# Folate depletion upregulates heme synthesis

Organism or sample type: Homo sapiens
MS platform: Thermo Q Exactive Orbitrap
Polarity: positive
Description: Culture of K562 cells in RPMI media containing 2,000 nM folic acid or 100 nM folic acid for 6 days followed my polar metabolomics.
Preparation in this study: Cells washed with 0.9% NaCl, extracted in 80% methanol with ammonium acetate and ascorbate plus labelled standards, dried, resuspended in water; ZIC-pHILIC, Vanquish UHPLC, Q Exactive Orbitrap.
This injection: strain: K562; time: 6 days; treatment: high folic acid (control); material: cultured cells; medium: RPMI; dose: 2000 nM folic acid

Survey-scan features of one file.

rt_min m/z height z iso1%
2.15 110.024 2.4e6 - -
2.15 278.087 2.1e6 - -
2.15 275.124 2.0e6 - -
2.15 252.048 2.0e6 - -
2.15 136.003 1.7e6 - -
2.15 231.064 1.6e6 - -
2.18 74.097 3.9e7 1 4
2.18 218.066 3.5e7 1 10
2.18 243.098 9.5e6 1 10
2.18 281.134 9.5e6 1 10
2.18 312.072 8.7e6 1 12
2.18 332.098 6.5e6 1 13
2.18 130.050 5.4e6 - -
2.18 186.040 3.5e6 - -
2.18 167.045 2.8e6 - -
2.18 206.066 2.8e6 - -
2.18 377.156 2.6e6 - -
2.18 329.087 2.5e6 - -
2.18 200.092 2.4e6 - -
2.18 405.187 2.0e6 - -
2.18 357.129 2.0e6 - -
2.18 232.045 2.0e6 - -
2.18 160.061 1.8e6 - -
2.18 300.071 1.7e6 - -
2.22 183.077 3.2e7 1 8
2.22 259.045 5.9e6 - -
2.22 199.108 4.5e6 - -
2.22 336.129 4.4e6 - -
2.22 155.045 4.3e6 - -
2.22 227.019 3.9e6 - -
2.22 304.103 3.4e6 - -
2.22 242.102 2.9e6 - -
2.22 298.092 2.0e6 - -
2.22 395.166 1.7e6 - -
2.22 286.092 1.7e6 - -
2.22 204.087 1.6e6 - -
2.26 222.097 3.2e7 1 9
2.26 358.077 2.9e7 1 16
2.26 260.077 1.5e7 1 10
2.26 187.072 5.0e6 - -
2.26 201.040 4.8e6 - -
2.26 212.056 4.3e6 1 9
2.26 274.092 4.1e6 1 12
2.26 239.149 4.1e6 - -
2.26 342.119 3.9e6 1 13
2.26 155.082 2.8e6 - -
2.26 192.160 2.5e6 - -
2.26 264.108 1.9e6 - -
2.26 528.181 1.8e6 - -
2.26 273.108 1.7e6 - -
2.26 211.072 1.7e6 - -
2.26 288.072 1.7e6 - -
2.29 203.055 5.0e7 1 9
2.29 185.092 2.4e7 1 10
2.29 244.082 1.4e7 1 11
2.29 238.092 1.1e7 - -
2.29 185.056 1.0e7 1 7
2.29 213.087 5.1e6 1 10
2.29 175.060 3.9e6 - -
2.29 266.124 3.7e6 - -
2.29 169.061 3.5e6 - -
2.29 221.066 3.5e6 - -
2.29 220.082 3.4e6 - -
2.29 258.097 1.7e6 - -
2.29 236.077 1.6e6 - -
2.29 276.072 1.6e6 - -
2.33 171.029 2.6e7 1 8
2.33 350.108 1.9e7 1 14
2.33 305.050 1.5e7 1 13
2.33 143.034 1.2e7 1 7
2.33 287.040 5.4e6 1 11
2.33 214.071 4.6e6 1 10
2.33 111.008 3.3e6 - -
2.33 331.114 2.2e6 1 14
2.33 216.087 1.9e6 - -
2.33 327.032 1.8e6 - -
2.36 195.123 5.5e6 1 9
2.36 248.113 4.7e6 1 12
2.36 283.093 2.1e6 - -
2.40 215.067 4.9e6 1 10
2.40 418.135 2.2e6 - -
2.43 141.066 2.6e7 1 6
2.43 242.066 1.4e7 1 11
2.43 139.087 5.7e6 1 7
2.43 157.097 2.8e6 - -
2.43 148.077 1.6e6 - -
2.47 199.072 4.8e7 1 9
2.47 109.040 1.2e7 1 5
2.47 226.071 6.4e6 1 11
2.47 181.061 3.5e6 1 8
2.47 167.082 2.3e6 - -
2.47 184.061 1.6e6 - -
2.51 272.077 1.4e7 1 12
2.51 127.087 9.6e6 1 6
2.51 198.076 4.4e6 - -
2.51 320.098 2.0e6 1 15
2.51 204.051 1.8e6 - -
2.54 104.071 9.7e6 1 5
2.54 246.097 7.1e6 1 11
2.54 144.066 1.7e6 - -
